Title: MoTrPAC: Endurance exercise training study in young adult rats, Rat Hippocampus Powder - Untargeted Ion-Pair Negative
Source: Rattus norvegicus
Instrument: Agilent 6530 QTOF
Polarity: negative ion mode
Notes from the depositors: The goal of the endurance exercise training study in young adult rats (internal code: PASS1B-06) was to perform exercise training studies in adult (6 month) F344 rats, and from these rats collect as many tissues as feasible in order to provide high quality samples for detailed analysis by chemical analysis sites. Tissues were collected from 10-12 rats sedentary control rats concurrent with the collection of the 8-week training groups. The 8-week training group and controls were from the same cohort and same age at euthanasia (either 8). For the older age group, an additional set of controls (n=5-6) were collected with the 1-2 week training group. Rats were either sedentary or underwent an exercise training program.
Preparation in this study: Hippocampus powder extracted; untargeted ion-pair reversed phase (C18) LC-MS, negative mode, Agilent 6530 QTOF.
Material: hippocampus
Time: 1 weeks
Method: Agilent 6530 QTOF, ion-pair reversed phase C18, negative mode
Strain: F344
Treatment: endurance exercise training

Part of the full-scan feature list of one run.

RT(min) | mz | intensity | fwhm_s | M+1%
13.87 | 856.067 | 1.3e3 | 11 | -
13.87 | 922.082 | 1.2e3 | 22 | -
13.87 | 593.020 | 1.1e3 | 8 | -
13.87 | 1041.045 | 1.0e3 | 27 | -
13.87 | 915.060 | 9.9e2 | 5 | -
13.87 | 918.066 | 9.7e2 | 14 | -
13.87 | 891.059 | 9.0e2 | 6 | -
13.89 | 804.050 | 1.5e3 | 7 | -
13.89 | 735.031 | 1.3e3 | 10 | -
13.89 | 824.063 | 1.3e3 | 16 | -
13.89 | 985.020 | 1.3e3 | 6 | -
13.89 | 514.361 | 1.1e3 | 6 | -
13.89 | 898.058 | 1.0e3 | 10 | -
13.89 | 880.074 | 1.0e3 | 15 | -
13.89 | 651.014 | 9.9e2 | 6 | -
13.89 | 796.061 | 9.6e2 | 6 | -
13.89 | 991.049 | 8.6e2 | 9 | -
13.91 | 1123.002 | 1.6e3 | 49 | -
13.91 | 745.032 | 1.5e3 | 9 | -
13.91 | 770.049 | 1.3e3 | 10 | -
13.91 | 910.061 | 9.2e2 | 7 | -
13.91 | 906.069 | 9.1e2 | 6 | -
13.92 | 793.041 | 1.6e3 | 7 | -
13.92 | 780.043 | 1.6e3 | 9 | -
13.92 | 707.027 | 1.2e3 | 7 | -
13.92 | 665.018 | 1.1e3 | 15 | -
13.92 | 1135.065 | 1.1e3 | 8 | -
13.92 | 846.038 | 1.1e3 | 19 | -
13.92 | 1129.064 | 9.6e2 | 7 | -
13.92 | 879.058 | 8.7e2 | 9 | -
13.94 | 1166.693 | 3.2e3 | 14 | -
13.94 | 868.064 | 2.5e3 | 46 | -
13.94 | 783.045 | 1.2e3 | 6 | -
13.94 | 387.023 | 1.1e3 | 32 | -
13.94 | 426.261 | 9.8e2 | 5 | -
13.94 | 888.079 | 9.7e2 | 11 | -
13.94 | 901.053 | 9.2e2 | 6 | -
13.94 | 709.039 | 9.2e2 | 11 | -
13.94 | 903.038 | 8.5e2 | 12 | -
13.96 | 327.196 | 1.6e3 | 31 | -
13.96 | 758.057 | 1.4e3 | 5 | -
13.96 | 1109.039 | 1.3e3 | 7 | -
13.96 | 1139.041 | 1.2e3 | 14 | -
13.96 | 777.047 | 1.2e3 | 9 | -
13.96 | 1099.061 | 1.0e3 | 8 | -
13.96 | 703.042 | 1.0e3 | 6 | -
13.96 | 922.064 | 9.4e2 | 7 | -
13.97 | 571.853 | 3.0e3 | 42 | -
13.97 | 411.248 | 2.8e3 | 6 | -
13.97 | 779.034 | 1.5e3 | 6 | -
13.97 | 743.018 | 1.2e3 | 5 | -
13.97 | 1047.055 | 1.2e3 | 11 | -
13.97 | 764.042 | 1.0e3 | 11 | -
13.97 | 747.019 | 1.0e3 | 4 | -
13.97 | 1170.054 | 9.8e2 | 6 | -
13.99 | 1033.991 | 1.7e3 | 22 | -
13.99 | 1095.053 | 1.6e3 | 15 | -
13.99 | 1137.042 | 1.3e3 | 9 | -
13.99 | 796.048 | 1.1e3 | 16 | -
14.01 | 1151.057 | 1.9e3 | 19 | -
14.01 | 1185.043 | 1.5e3 | 9 | -
14.01 | 1125.055 | 1.3e3 | 15 | -
14.01 | 1061.051 | 1.2e3 | 9 | -
14.01 | 790.046 | 1.2e3 | 12 | -
14.01 | 1029.049 | 1.2e3 | 6 | -
14.01 | 888.056 | 1.2e3 | 12 | -
14.01 | 1019.046 | 1.0e3 | 23 | -
14.01 | 1135.047 | 1.0e3 | 15 | -
14.01 | 1052.051 | 8.9e2 | 5 | -
14.01 | 810.048 | 8.8e2 | 12 | -
14.01 | 1028.052 | 8.6e2 | 7 | -
14.02 | 854.044 | 1.2e3 | 9 | -
14.02 | 856.046 | 1.1e3 | 7 | -
14.02 | 995.032 | 1.0e3 | 11 | -
14.02 | 642.997 | 9.2e2 | 10 | -
14.02 | 1059.031 | 8.9e2 | 5 | -
14.02 | 973.023 | 8.7e2 | 8 | -
14.04 | 1145.056 | 1.5e3 | 15 | -
14.04 | 1119.038 | 1.5e3 | 6 | -
14.04 | 973.041 | 1.1e3 | 13 | -
14.04 | 1168.068 | 9.9e2 | 15 | -
14.04 | 494.295 | 9.2e2 | 10 | -
14.04 | 896.072 | 8.8e2 | 17 | -
14.04 | 886.057 | 8.5e2 | 12 | -
14.06 | 391.289 | 1.9e3 | 32 | -
14.06 | 1108.077 | 1.2e3 | 16 | -
14.06 | 546.263 | 1.1e3 | 16 | -
14.06 | 858.067 | 1.1e3 | 10 | -
14.06 | 1178.074 | 1.1e3 | 10 | -
14.06 | 1031.052 | 9.7e2 | 18 | -
14.06 | 1015.049 | 9.2e2 | 22 | -
14.06 | 1000.078 | 8.8e2 | 10 | -
14.07 | 401.898 | 3.3e3 | 53 | -
14.07 | 1125.042 | 1.8e3 | 7 | -
14.07 | 1071.047 | 1.6e3 | 13 | -
14.07 | 1187.045 | 1.5e3 | 20 | -
14.07 | 1097.060 | 1.5e3 | 8 | -
14.07 | 1185.057 | 1.4e3 | 10 | -
14.07 | 496.312 | 1.4e3 | 16 | -
14.07 | 1147.055 | 1.2e3 | 20 | -
14.07 | 1172.048 | 1.2e3 | 7 | -
14.07 | 1144.051 | 1.1e3 | 5 | -
14.07 | 837.057 | 1.1e3 | 19 | -
14.07 | 1100.062 | 1.0e3 | 7 | -
14.07 | 1012.049 | 1.0e3 | 9 | -
14.07 | 1066.054 | 1.0e3 | 6 | -
14.07 | 919.037 | 9.7e2 | 13 | -
14.07 | 1150.054 | 9.5e2 | 6 | -
14.09 | 486.876 | 2.1e3 | 50 | -
14.09 | 1041.039 | 1.6e3 | 9 | -
14.09 | 1079.049 | 1.6e3 | 13 | -
14.09 | 1131.058 | 1.4e3 | 7 | 78
14.09 | 1037.046 | 1.4e3 | 12 | -
14.09 | 1120.055 | 1.3e3 | 14 | -
14.09 | 1022.056 | 1.3e3 | 8 | -
14.09 | 1136.056 | 1.1e3 | 12 | -
14.09 | 975.045 | 1.0e3 | 16 | -
14.11 | 1137.056 | 1.6e3 | 15 | -
14.11 | 1085.055 | 1.4e3 | 19 | -
14.11 | 985.009 | 1.3e3 | 12 | -
14.11 | 1009.052 | 1.1e3 | 8 | -
14.11 | 971.039 | 9.8e2 | 15 | -
14.11 | 997.046 | 8.9e2 | 6 | -
14.11 | 945.029 | 8.9e2 | 15 | -
14.12 | 572.307 | 2.8e3 | 15 | -
14.12 | 1183.070 | 1.6e3 | 14 | -
14.12 | 1089.044 | 1.6e3 | 15 | -
14.12 | 1109.050 | 1.5e3 | 14 | -
14.12 | 1181.045 | 1.5e3 | 15 | -
14.12 | 1122.063 | 1.5e3 | 10 | -
14.12 | 1159.066 | 1.5e3 | 7 | -
14.12 | 1069.055 | 1.3e3 | 16 | 75
14.12 | 1029.030 | 1.3e3 | 13 | -
14.12 | 997.026 | 1.2e3 | 14 | -
14.12 | 1156.073 | 1.1e3 | 10 | -
14.12 | 1013.042 | 1.0e3 | 12 | 79
14.12 | 1068.074 | 1.0e3 | 10 | -
14.12 | 972.043 | 9.9e2 | 9 | -
14.12 | 911.006 | 9.9e2 | 9 | -
14.12 | 916.046 | 9.8e2 | 8 | -
14.12 | 957.963 | 9.3e2 | 7 | -
14.14 | 868.065 | 2.2e3 | 10 | -
14.14 | 1189.050 | 2.0e3 | 18 | -
14.14 | 1093.036 | 1.6e3 | 19 | -
14.14 | 1141.048 | 1.6e3 | 18 | -
14.14 | 1135.051 | 1.5e3 | 6 | -
14.14 | 963.030 | 1.2e3 | 6 | -
14.14 | 1047.041 | 1.2e3 | 18 | -
14.14 | 951.013 | 1.1e3 | 16 | -
14.14 | 1023.042 | 1.1e3 | 17 | -
14.14 | 1042.067 | 1.0e3 | 11 | -
14.14 | 1021.043 | 1.0e3 | 8 | -
14.14 | 962.063 | 9.4e2 | 12 | -
14.14 | 903.017 | 9.3e2 | 17 | -
14.16 | 1123.011 | 2.1e3 | 12 | -
14.16 | 1173.047 | 1.6e3 | 16 | -
14.16 | 1157.039 | 1.5e3 | 7 | -
14.16 | 1153.054 | 1.5e3 | 13 | 104
14.16 | 1060.047 | 1.5e3 | 6 | -
14.16 | 1083.045 | 1.4e3 | 23 | -
14.16 | 1102.053 | 1.4e3 | 9 | -
14.16 | 1025.032 | 1.3e3 | 5 | -
14.16 | 1059.041 | 1.3e3 | 10 | -
14.16 | 1003.019 | 1.3e3 | 35 | -
14.16 | 1018.057 | 1.3e3 | 15 | -
14.16 | 1064.052 | 1.2e3 | 10 | -
14.16 | 967.039 | 1.1e3 | 7 | 87
14.16 | 919.013 | 1.1e3 | 9 | -
14.16 | 930.045 | 8.7e2 | 10 | -
14.16 | 947.013 | 8.6e2 | 12 | -
14.17 | 1117.053 | 2.0e3 | 9 | 67
14.17 | 544.279 | 1.9e3 | 13 | -
14.17 | 1111.059 | 1.8e3 | 10 | 69
14.17 | 1055.044 | 1.7e3 | 15 | -
14.17 | 1171.050 | 1.7e3 | 18 | -
14.17 | 472.260 | 1.6e3 | 24 | -
14.17 | 1161.053 | 1.6e3 | 18 | -
14.17 | 1067.046 | 1.5e3 | 23 | -
14.17 | 1091.047 | 1.5e3 | 22 | -
14.17 | 1075.046 | 1.4e3 | 17 | -
14.17 | 1051.040 | 1.3e3 | 8 | -
14.17 | 1008.046 | 1.3e3 | 21 | -
14.17 | 1192.069 | 1.2e3 | 12 | -
14.17 | 390.311 | 1.2e3 | 10 | -
14.17 | 498.296 | 9.9e2 | 10 | -
14.17 | 993.035 | 9.8e2 | 15 | -
14.17 | 989.029 | 9.6e2 | 6 | -
14.17 | 955.031 | 9.4e2 | 13 | -
14.17 | 978.060 | 9.3e2 | 12 | -
14.19 | 1081.713 | 3.8e3 | 29 | -
14.19 | 1040.029 | 2.5e3 | 44 | -
14.19 | 468.284 | 2.0e3 | 11 | -
14.19 | 1167.051 | 1.9e3 | 16 | 82
14.19 | 316.917 | 1.9e3 | 8 | -
14.19 | 1149.049 | 1.8e3 | 18 | -
14.19 | 1195.048 | 1.7e3 | 19 | -
14.19 | 1193.029 | 1.7e3 | 12 | -
14.19 | 1047.022 | 1.6e3 | 22 | -
14.19 | 1117.024 | 1.6e3 | 27 | -
14.19 | 1071.024 | 1.5e3 | 6 | -
14.19 | 1111.039 | 1.5e3 | 8 | -
14.19 | 1198.070 | 1.4e3 | 9 | -
14.19 | 1001.014 | 1.3e3 | 18 | -
14.19 | 469.278 | 1.3e3 | 20 | -
14.19 | 1051.023 | 1.3e3 | 9 | -
14.19 | 974.049 | 1.2e3 | 15 | -
14.19 | 1146.060 | 1.2e3 | 16 | -
14.19 | 966.023 | 1.0e3 | 19 | -
14.21 | 1038.021 | 2.5e3 | 21 | -
14.21 | 1131.042 | 2.0e3 | 7 | 75
14.21 | 1175.055 | 1.8e3 | 25 | 87
14.21 | 1138.035 | 1.8e3 | 34 | -
14.21 | 1115.032 | 1.7e3 | 9 | -
14.21 | 1081.034 | 1.7e3 | 18 | -
14.21 | 1062.044 | 1.5e3 | 11 | -
14.21 | 1053.034 | 1.5e3 | 16 | 93
14.21 | 1078.062 | 1.5e3 | 12 | -
14.21 | 1103.036 | 1.4e3 | 19 | -
14.21 | 1160.077 | 1.4e3 | 12 | -
14.21 | 1033.030 | 1.4e3 | 17 | -
14.21 | 1186.073 | 1.3e3 | 12 | -
14.21 | 1074.050 | 1.3e3 | 15 | -
14.21 | 1010.040 | 1.1e3 | 8 | -
14.21 | 959.042 | 9.0e2 | 12 | -
14.22 | 911.743 | 3.7e3 | 11 | -
14.22 | 389.303 | 2.6e3 | 8 | -
14.22 | 1041.016 | 1.9e3 | 14 | -
14.22 | 1161.035 | 1.9e3 | 8 | -
14.22 | 1176.045 | 1.8e3 | 11 | -
14.22 | 1087.025 | 1.7e3 | 21 | -
14.22 | 1091.026 | 1.5e3 | 19 | -
14.22 | 1077.030 | 1.5e3 | 9 | 67
14.22 | 1061.030 | 1.4e3 | 17 | -
14.22 | 1045.037 | 1.3e3 | 29 | -
14.22 | 1015.030 | 1.3e3 | 20 | 96
14.22 | 1004.045 | 1.2e3 | 19 | -
14.22 | 1028.038 | 1.2e3 | 7 | -
14.24 | 1187.031 | 1.9e3 | 22 | -
14.24 | 1156.043 | 1.7e3 | 15 | -
14.24 | 1149.027 | 1.7e3 | 18 | -
14.24 | 1128.047 | 1.6e3 | 12 | -
14.24 | 1075.026 | 1.6e3 | 23 | -
14.24 | 1095.029 | 1.6e3 | 22 | -
14.24 | 1109.030 | 1.5e3 | 8 | -
14.24 | 1056.032 | 1.5e3 | 18 | -
14.24 | 1113.031 | 1.4e3 | 14 | -
14.24 | 971.017 | 1.3e3 | 18 | -
14.24 | 954.034 | 1.3e3 | 44 | -
14.24 | 992.032 | 1.2e3 | 8 | -
14.24 | 469.021 | 1.1e3 | 8 | -
14.24 | 1031.031 | 1.1e3 | 6 | -
14.24 | 948.034 | 1.0e3 | 9 | -
14.24 | 1014.044 | 9.9e2 | 7 | -
14.24 | 1000.029 | 9.3e2 | 8 | -
14.26 | 472.250 | 2.0e3 | 11 | -
14.26 | 739.379 | 1.9e3 | 6 | -
14.26 | 1143.025 | 1.7e3 | 20 | -
14.26 | 1105.020 | 1.6e3 | 29 | -
14.26 | 1019.014 | 1.6e3 | 15 | -
14.26 | 1101.014 | 1.6e3 | 18 | -
14.26 | 1035.016 | 1.6e3 | 23 | 96
14.26 | 1133.012 | 1.5e3 | 20 | -
14.26 | 1022.025 | 1.5e3 | 35 | -
14.26 | 1063.021 | 1.5e3 | 25 | 90
14.26 | 1100.028 | 1.5e3 | 10 | -
14.26 | 1029.008 | 1.5e3 | 15 | -
14.26 | 1048.032 | 1.5e3 | 6 | 86
14.26 | 998.024 | 1.4e3 | 21 | -
14.26 | 1033.009 | 1.4e3 | 25 | -
14.26 | 997.010 | 1.2e3 | 10 | -
14.26 | 717.399 | 1.2e3 | 4 | -
14.26 | 1011.013 | 1.2e3 | 17 | -
14.26 | 1007.002 | 1.1e3 | 8 | -
14.26 | 932.019 | 1.1e3 | 12 | -
14.26 | 963.006 | 1.0e3 | 21 | -
14.26 | 934.999 | 9.6e2 | 16 | -
14.26 | 824.354 | 9.6e2 | 6 | -
14.26 | 894.999 | 9.0e2 | 5 | -
14.27 | 826.765 | 3.1e3 | 7 | -
14.27 | 467.275 | 2.6e3 | 16 | -
14.27 | 1154.039 | 1.9e3 | 8 | -
14.27 | 1145.026 | 1.9e3 | 18 | -
14.27 | 1164.051 | 1.8e3 | 14 | -
14.27 | 1106.039 | 1.8e3 | 9 | -
14.27 | 1042.027 | 1.7e3 | 30 | -
14.27 | 1195.031 | 1.7e3 | 25 | 98
14.27 | 1165.014 | 1.6e3 | 23 | -
14.27 | 1179.017 | 1.6e3 | 7 | -
14.27 | 1141.019 | 1.6e3 | 23 | -
14.27 | 1182.037 | 1.6e3 | 10 | -
14.27 | 1057.010 | 1.6e3 | 7 | -
14.27 | 1189.027 | 1.6e3 | 18 | -
14.27 | 1083.023 | 1.5e3 | 28 | -
14.27 | 1026.034 | 1.5e3 | 25 | -
14.27 | 231.939 | 1.5e3 | 23 | -
14.27 | 1052.036 | 1.5e3 | 15 | -
14.27 | 1018.034 | 1.4e3 | 11 | -
14.27 | 1147.034 | 1.4e3 | 8 | -
14.27 | 516.242 | 1.3e3 | 8 | -
14.27 | 1009.015 | 1.3e3 | 12 | -
14.27 | 1006.030 | 1.1e3 | 6 | -
14.27 | 964.030 | 9.9e2 | 16 | -
14.27 | 960.019 | 8.5e2 | 28 | -
14.29 | 496.299 | 1.9e3 | 8 | -
14.29 | 1135.010 | 1.8e3 | 19 | -
14.29 | 1069.027 | 1.8e3 | 20 | -
14.29 | 1067.010 | 1.7e3 | 16 | -
14.29 | 1185.025 | 1.7e3 | 12 | -
14.29 | 598.333 | 1.7e3 | 6 | -
14.29 | 1024.014 | 1.6e3 | 11 | 74
14.29 | 1054.024 | 1.6e3 | 7 | -
14.29 | 1175.027 | 1.6e3 | 14 | 102
14.29 | 640.387 | 1.6e3 | 5 | -
14.29 | 494.275 | 1.5e3 | 5 | -
14.29 | 1103.021 | 1.5e3 | 20 | -
14.29 | 434.277 | 1.4e3 | 6 | -
14.29 | 1075.009 | 1.4e3 | 19 | -
14.29 | 540.363 | 1.3e3 | 4 | -
14.29 | 922.031 | 1.0e3 | 16 | -
14.29 | 921.023 | 1.0e3 | 17 | -
14.29 | 917.004 | 9.6e2 | 9 | -
14.29 | 922.998 | 9.4e2 | 7 | -
14.29 | 947.002 | 9.0e2 | 6 | -
14.29 | 928.028 | 8.7e2 | 12 | -
14.29 | 143.989 | 8.6e2 | 17 | -
14.31 | 741.792 | 3.0e3 | 21 | -
14.31 | 401.888 | 2.0e3 | 7 | -
14.31 | 1092.027 | 2.0e3 | 20 | -
14.31 | 1158.040 | 1.8e3 | 12 | -
14.31 | 1126.032 | 1.7e3 | 9 | -
14.31 | 1161.012 | 1.7e3 | 7 | -
14.31 | 1080.034 | 1.6e3 | 24 | -
14.31 | 1078.019 | 1.6e3 | 20 | 80
14.31 | 1089.014 | 1.6e3 | 11 | 104
14.31 | 1112.027 | 1.6e3 | 18 | -
14.31 | 1004.010 | 1.6e3 | 5 | 68
14.31 | 1107.019 | 1.5e3 | 23 | 95
14.31 | 485.269 | 1.5e3 | 15 | -
14.31 | 1152.023 | 1.4e3 | 7 | -
14.31 | 1186.047 | 1.4e3 | 16 | -
14.31 | 498.280 | 1.4e3 | 7 | -
14.31 | 996.012 | 1.3e3 | 8 | -
14.31 | 987.013 | 1.3e3 | 28 | -
14.31 | 1002.019 | 1.3e3 | 24 | -
14.31 | 1085.012 | 1.2e3 | 18 | -
14.31 | 970.024 | 1.2e3 | 14 | -
14.31 | 1031.011 | 1.1e3 | 9 | -
14.31 | 546.254 | 9.5e2 | 13 | -
14.31 | 918.999 | 9.0e2 | 7 | -
14.32 | 1122.031 | 1.9e3 | 25 | -
14.32 | 316.914 | 1.9e3 | 15 | -
14.32 | 1181.025 | 1.9e3 | 22 | -
14.32 | 1190.018 | 1.8e3 | 8 | 108
14.32 | 1162.043 | 1.8e3 | 18 | -
14.32 | 1066.033 | 1.8e3 | 12 | -
14.32 | 1144.037 | 1.7e3 | 16 | -
14.32 | 486.866 | 1.7e3 | 14 | -
14.32 | 1118.022 | 1.7e3 | 5 | -
14.32 | 1163.021 | 1.7e3 | 20 | -
14.32 | 1034.018 | 1.7e3 | 11 | -
14.32 | 1028.017 | 1.6e3 | 23 | -
14.32 | 1064.021 | 1.6e3 | 30 | -
14.32 | 391.279 | 1.6e3 | 5 | -
14.32 | 979.015 | 1.3e3 | 19 | -
14.32 | 1061.003 | 1.3e3 | 14 | -
14.32 | 930.012 | 1.2e3 | 12 | -
14.32 | 968.022 | 1.1e3 | 14 | -
14.32 | 969.005 | 1.1e3 | 7 | -
14.32 | 965.012 | 1.1e3 | 23 | -
14.32 | 942.024 | 8.8e2 | 19 | -
14.32 | 975.004 | 8.5e2 | 5 | -
14.34 | 1159.024 | 1.9e3 | 15 | -
14.34 | 1120.029 | 1.9e3 | 30 | -
14.34 | 494.319 | 1.8e3 | 11 | -
14.34 | 1139.018 | 1.8e3 | 15 | -
14.34 | 1086.036 | 1.8e3 | 21 | -
14.34 | 1048.022 | 1.8e3 | 5 | -
14.34 | 1194.033 | 1.7e3 | 16 | -
14.34 | 1012.013 | 1.7e3 | 7 | -
14.34 | 1071.012 | 1.7e3 | 5 | -
14.34 | 1034.007 | 1.6e3 | 42 | -
14.34 | 1171.024 | 1.6e3 | 13 | -
14.34 | 1084.035 | 1.5e3 | 14 | -
14.34 | 1008.019 | 1.5e3 | 27 | -
14.34 | 988.016 | 1.4e3 | 28 | -
14.34 | 1073.016 | 1.4e3 | 12 | -
14.34 | 1020.020 | 1.4e3 | 21 | 84
14.34 | 991.010 | 1.2e3 | 9 | -
14.34 | 952.010 | 1.1e3 | 21 | -
14.34 | 954.012 | 1.1e3 | 20 | -
14.34 | 910.995 | 1.0e3 | 20 | -
14.34 | 482.291 | 9.1e2 | 10 | -
14.36 | 690.019 | 2.0e3 | 6 | -
14.36 | 859.974 | 1.9e3 | 9 | -
14.36 | 605.045 | 1.9e3 | 6 | -
14.36 | 1140.039 | 1.9e3 | 20 | -
14.36 | 990.023 | 1.7e3 | 16 | -
14.36 | 1124.031 | 1.7e3 | 10 | -
14.36 | 1060.023 | 1.7e3 | 34 | -
14.36 | 1032.030 | 1.6e3 | 7 | -
